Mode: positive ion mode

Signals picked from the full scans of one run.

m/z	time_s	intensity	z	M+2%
714.669	943	1.7e1	-	-
528.550	943	3.2e1	-	-
527.533	943	3.1e1	-	-
706.703	943	2.7e1	-	-
698.649	943	2.2e1	-	-
610.625	944	6.8e1	-	-
560.507	944	6.4e1	-	-
628.582	944	3.8e1	-	-
494.464	944	3.7e1	-	-
561.518	944	2.8e1	-	-
504.454	944	2.2e1	-	-
684.633	944	3.3e1	-	-
663.665	944	3.1e1	-	-
453.773	944	2.1e1	-	-
650.643	945	5.6e1	-	-
605.579	945	4.9e1	-	-
558.503	945	4.2e1	-	-
542.558	945	4.0e1	-	-
635.632	945	3.6e1	-	-
158.962	945	3.1e1	-	-
763.417	945	1.4e1	-	-
114.015	945	1.4e1	-	-
458.468	945	1.3e1	-	-
510.498	945	6.7e1	-	-
630.585	945	6.5e1	-	-
664.656	945	4.5e1	-	-
145.957	945	4.4e1	-	-
559.495	945	2.7e1	-	-
663.460	945	1.4e1	-	-
456.449	946	2.6e1	-	-
691.682	946	1.7e1	-	-
100.954	946	1.6e1	-	-
553.549	946	5.5e1	-	-
539.529	946	5.1e1	-	-
484.484	946	4.9e1	-	-
555.563	946	4.1e1	-	-
146.982	946	3.7e1	-	-
649.641	946	3.6e1	-	-
413.264	946	3.4e1	-	-
666.698	946	2.4e1	-	-
186.143	946	1.3e1	-	-
532.480	947	4.8e1	-	-
511.501	947	3.6e1	-	-
661.629	947	3.0e1	-	-
306.892	947	1.2e1	-	-
610.614	947	6.6e1	-	-
558.495	947	3.7e1	-	-
651.649	947	3.4e1	-	-
671.621	947	2.3e1	-	-
712.665	947	1.8e1	-	-
113.965	947	1.2e1	-	-
614.559	948	4.8e1	-	-
619.596	948	3.9e1	-	-
570.593	948	3.6e1	-	-
243.881	948	3.2e1	-	-
561.511	948	3.1e1	-	-
464.428	948	1.8e1	-	-
616.571	948	6.9e1	1	-
591.560	948	5.5e1	-	-
600.543	948	4.9e1	-	-
575.517	948	4.1e1	-	-
601.536	948	3.8e1	-	-
631.596	948	3.4e1	-	-
523.508	948	3.0e1	-	-
975.546	948	1.9e1	-	-
396.220	948	1.3e1	-	-
506.464	949	4.9e1	-	-
658.626	949	3.9e1	-	-
101.008	949	2.2e1	-	-
158.965	949	2.1e1	-	-
452.413	949	1.2e1	-	-
395.222	949	5.4e1	-	-
676.654	949	5.0e1	-	-
605.585	949	4.5e1	-	-
541.543	949	3.3e1	-	-
142.992	949	2.9e1	-	-
636.636	950	6.8e1	-	-
144.982	950	6.7e1	-	-
498.500	950	5.0e1	-	-
572.513	950	4.4e1	-	-
583.578	950	3.7e1	-	-
633.609	950	3.7e1	-	-
647.622	950	3.3e1	-	-
511.487	950	2.9e1	-	-
480.448	950	2.9e1	-	-
714.695	950	1.9e1	-	-
478.442	950	1.5e1	-	-
744.719	950	1.3e1	-	-
496.482	950	5.5e1	-	-
609.608	950	4.6e1	-	-
642.584	950	4.4e1	-	-
617.583	950	4.3e1	-	-
537.511	950	4.1e1	-	-
528.530	950	3.9e1	-	-
556.567	950	3.7e1	-	-
611.618	950	3.0e1	-	-
492.451	950	2.9e1	-	-
570.476	950	2.4e1	-	-
529.548	950	1.5e1	-	-
141.976	951	5.9e1	-	-
692.708	951	3.8e1	-	-
649.631	951	3.5e1	-	-
513.518	951	2.9e1	-	-
598.632	951	2.4e1	-	-
115.967	951	2.1e1	-	-
110.017	951	1.8e1	-	-
625.636	951	4.4e1	-	-
226.953	951	4.1e1	-	-
146.981	951	3.9e1	-	-
413.274	951	3.5e1	-	-
575.522	951	3.4e1	-	-
484.482	951	3.2e1	-	-
143.066	951	2.9e1	-	-
615.557	951	2.4e1	-	-
530.459	951	2.1e1	-	-
546.499	952	5.8e1	-	-
551.527	952	5.6e1	-	-
690.671	952	3.9e1	-	-
535.496	952	3.3e1	-	-
519.458	952	2.0e1	-	-
103.953	952	1.7e1	-	-
436.361	952	1.7e1	-	-
707.697	952	1.4e1	-	-
579.560	952	6.7e1	-	-
648.627	952	6.6e1	-	-
672.644	952	4.1e1	-	-
525.512	952	3.8e1	-	-
718.671	952	1.8e1	-	-
355.271	952	1.7e1	-	-
186.980	953	4.7e1	-	-
688.664	953	3.6e1	-	-
223.984	953	3.3e1	-	-
158.962	953	2.5e1	-	-
427.323	953	2.3e1	-	-
566.891	953	1.6e1	-	-
444.456	953	1.1e1	-	-
588.536	953	6.5e1	-	-
338.336	953	5.4e1	-	-
711.450	953	4.6e1	-	-
595.603	953	4.4e1	-	-
523.497	953	2.7e1	-	-
687.660	953	2.2e1	-	-
746.701	953	1.6e1	-	-
574.520	954	6.6e1	-	-
662.652	954	5.6e1	-	-
541.548	954	3.6e1	-	-
547.499	954	3.1e1	-	-
561.525	954	2.9e1	-	-
690.684	954	2.8e1	-	-
504.451	954	2.7e1	-	-
593.572	954	5.6e1	-	-
656.610	954	3.2e1	-	-
521.488	954	2.2e1	-	-
265.959	954	1.6e1	-	-
569.576	955	5.6e1	-	-
605.577	955	5.4e1	-	-
553.547	955	5.2e1	-	-
407.325	955	3.4e1	-	-
143.071	955	2.9e1	-	-
710.662	955	1.9e1	-	-
638.644	955	5.8e1	-	-
111.516	955	5.5e1	-	-
619.589	955	4.6e1	-	-
665.661	955	2.4e1	-	-
471.331	955	1.7e1	-	-
726.674	955	1.1e1	-	-
534.490	956	6.5e1	-	-
579.572	956	5.8e1	-	-
644.606	956	5.3e1	-	-
586.527	956	4.7e1	-	-
158.966	956	3.9e1	-	-
617.580	956	3.6e1	-	-
413.267	956	3.0e1	-	-
484.491	956	3.0e1	-	-
436.371	956	2.2e1	-	-
136.018	956	1.7e1	-	-
490.429	956	1.5e1	-	-
430.905	956	1.5e1	-	-
600.548	956	3.9e1	-	-
112.514	956	3.7e1	-	-
525.518	956	3.5e1	-	-
631.594	956	2.9e1	-	-
499.504	956	2.2e1	-	-
138.975	956	1.6e1	-	-
658.626	957	5.0e1	-	-
589.541	957	3.8e1	-	-
513.523	957	2.4e1	-	-
100.959	957	1.3e1	-	-
421.331	957	1.2e1	-	-
607.595	957	5.9e1	-	-
494.459	957	4.1e1	-	-
570.480	957	2.6e1	-	-
698.660	957	2.3e1	-	-
611.478	957	2.2e1	-	-
565.545	958	6.6e1	-	-
652.665	958	4.1e1	-	-
486.503	958	2.7e1	-	-
496.475	958	5.4e1	-	-
441.314	958	4.8e1	-	-
555.556	958	4.1e1	-	-
661.641	958	3.3e1	-	-
692.686	958	2.9e1	-	-
511.494	958	2.8e1	-	-
265.963	958	2.5e1	-	-
468.456	958	2.1e1	-	-
398.292	958	1.4e1	-	-
101.010	958	1.1e1	-	-
534.499	959	6.5e1	-	-
628.570	959	5.4e1	-	-
496.485	959	5.0e1	-	-
533.477	959	2.9e1	-	-
679.683	959	2.1e1	-	-
646.614	959	6.2e1	-	-
614.560	959	5.2e1	-	-
609.606	959	4.0e1	-	-
577.549	959	4.0e1	-	-
633.615	959	3.0e1	-	-
558.494	959	2.8e1	-	-
521.481	959	2.4e1	-	-
712.651	959	1.7e1	-	-
728.700	959	1.5e1	-	-
546.495	960	6.5e1	-	-
593.566	960	4.9e1	-	-
688.676	960	3.4e1	-	-
675.652	960	3.0e1	-	-
702.685	960	2.8e1	-	-
657.602	960	2.7e1	-	-
478.432	960	1.9e1	-	-
186.143	960	1.4e1	-	-
724.686	960	1.1e1	-	-
600.414	960	6.0e1	-	-
542.562	960	2.9e1	-	-
145.957	960	2.9e1	-	-
430.916	960	2.8e1	-	-
616.408	960	1.2e1	-	-
623.620	961	4.9e1	-	-
658.612	961	4.8e1	-	-
569.574	961	4.7e1	-	-
338.341	961	4.3e1	-	-
656.603	961	3.8e1	-	-
615.557	961	2.4e1	-	-
504.444	961	2.3e1	-	-
103.956	961	2.7e1	-	-
665.674	961	2.6e1	-	-
497.475	961	2.3e1	-	-
703.685	961	2.1e1	-	-
673.639	961	2.0e1	-	-
595.587	962	5.3e1	-	-
600.402	962	4.9e1	-	-
537.509	962	4.2e1	-	-
146.981	962	4.0e1	-	-
506.458	962	3.6e1	-	-
572.510	962	3.6e1	-	-
518.465	962	2.7e1	-	-
589.545	962	4.0e1	-	-
494.467	962	3.8e1	-	-
544.477	962	3.3e1	-	-
143.066	962	3.1e1	-	-
357.257	962	1.3e1	-	-
567.561	963	6.4e1	-	-
397.291	963	4.6e1	-	-
664.653	963	4.3e1	-	-
647.626	963	3.4e1	-	-
186.979	963	2.7e1	-	-
566.869	963	2.1e1	-	-
522.504	963	5.9e1	-	-
621.604	963	5.6e1	-	-
607.598	963	5.4e1	-	-
664.664	963	4.6e1	-	-
686.661	963	4.1e1	-	-
649.628	963	3.8e1	-	-
492.447	963	2.7e1	-	-
367.281	963	2.5e1	-	-
509.487	963	2.2e1	-	-
901.541	963	1.7e1	-	-
669.621	963	1.2e1	-	-
630.592	964	6.7e1	-	-
672.632	964	4.2e1	-	-
523.499	964	3.2e1	-	-
547.501	964	2.8e1	-	-
706.693	964	2.3e1	-	-
142.990	964	2.2e1	-	-
485.489	964	1.6e1	-	-
136.022	964	1.5e1	-	-
719.724	964	1.2e1	-	-
512.508	965	5.9e1	-	-
644.607	965	5.6e1	-	-
614.565	965	5.1e1	-	-
498.490	965	4.9e1	-	-
563.523	965	4.5e1	-	-
631.587	965	3.3e1	-	-
678.680	965	3.1e1	-	-
514.524	965	2.9e1	-	-
145.953	965	2.8e1	-	-
222.144	965	2.4e1	-	-
110.016	965	1.5e1	-	-
170.094	965	1.2e1	-	-
581.575	965	6.0e1	-	-
638.645	965	5.9e1	-	-
674.651	965	4.9e1	-	-
140.994	965	4.5e1	-	-
556.563	965	3.7e1	-	-
718.708	965	2.7e1	-	-
497.486	965	2.3e1	-	-
111.517	966	4.1e1	-	-
661.637	966	3.2e1	-	-
646.620	966	6.6e1	-	-
508.486	966	5.5e1	-	-
628.580	966	4.5e1	-	-
804.530	966	1.5e1	-	-
534.497	967	6.5e1	-	-
676.659	967	5.2e1	-	-
811.491	967	5.0e1	1	-
605.569	967	4.5e1	-	-
146.981	967	4.4e1	-	-
265.963	967	3.5e1	-	-
601.537	967	2.9e1	-	-
500.500	967	2.4e1	-	-
498.893	967	2.1e1	-	-
453.774	967	1.7e1	-	-
510.501	967	5.5e1	-	-
186.981	967	3.0e1	-	-
584.606	967	2.7e1	-	-
429.309	967	1.5e1	-	-
593.577	968	6.2e1	-	-
650.655	968	6.1e1	-	-
607.590	968	5.0e1	-	-
558.501	968	3.5e1	-	-
572.505	968	3.5e1	-	-
525.507	968	3.5e1	-	-
527.531	968	3.2e1	-	-
647.611	968	3.2e1	-	-
645.612	968	3.1e1	-	-
629.576	968	2.7e1	-	-
100.010	968	1.7e1	-	-
650.647	968	6.2e1	-	-
484.484	968	3.0e1	-	-
693.697	968	2.8e1	-	-
470.463	968	2.3e1	-	-
702.852	968	2.1e1	-	-
306.896	968	1.3e1	-	-
549.514	969	4.1e1	-	-
663.647	969	2.9e1	-	-
561.517	969	2.4e1	-	-
675.660	969	2.3e1	-	-
687.656	969	1.6e1	-	-
478.441	969	1.4e1	-	-
401.932	969	1.3e1	-	-
577.552	969	4.2e1	-	-
430.915	969	3.8e1	-	-
597.605	969	3.3e1	-	-
497.491	969	2.6e1	-	-
136.018	969	1.7e1	-	-
624.634	970	6.0e1	-	-
498.495	970	4.0e1	-	-
702.669	970	3.0e1	-	-
566.887	970	2.4e1	-	-
129.985	970	2.2e1	-	-
579.565	970	5.6e1	-	-
551.525	970	5.2e1	-	-
678.669	970	4.5e1	-	-
656.596	970	3.5e1	-	-
625.626	970	3.1e1	-	-
103.953	970	2.2e1	-	-
507.477	970	1.7e1	-	-
658.621	971	4.8e1	-	-
565.540	971	4.5e1	-	-
666.686	971	4.0e1	-	-
184.984	971	5.2e1	-	-
609.604	971	4.3e1	-	-
642.581	971	4.3e1	-	-
537.508	971	3.8e1	-	-
532.473	971	3.3e1	-	-
611.618	971	3.1e1	-	-
217.099	971	1.1e1	-	-
525.519	972	4.4e1	-	-
556.574	972	3.6e1	-	-
490.432	972	1.5e1	-	-
602.568	972	5.9e1	-	-
658.611	972	4.6e1	-	-
652.658	972	4.6e1	-	-
407.328	972	3.1e1	-	-
689.663	972	3.0e1	-	-
599.614	972	1.5e1	-	-
662.650	973	5.5e1	-	-
338.336	973	4.3e1	-	-
494.457	973	3.7e1	-	-
600.398	973	2.7e1	-	-
680.685	973	2.4e1	-	-
510.490	973	5.8e1	-	-
577.544	973	5.3e1	-	-
628.573	973	4.6e1	-	-
583.582	973	4.0e1	-	-
690.679	973	4.0e1	-	-
656.612	973	3.2e1	-	-
734.736	973	2.6e1	-	-
626.642	973	2.2e1	-	-
499.498	973	2.1e1	-	-
691.696	973	1.8e1	-	-
699.647	973	1.7e1	-	-
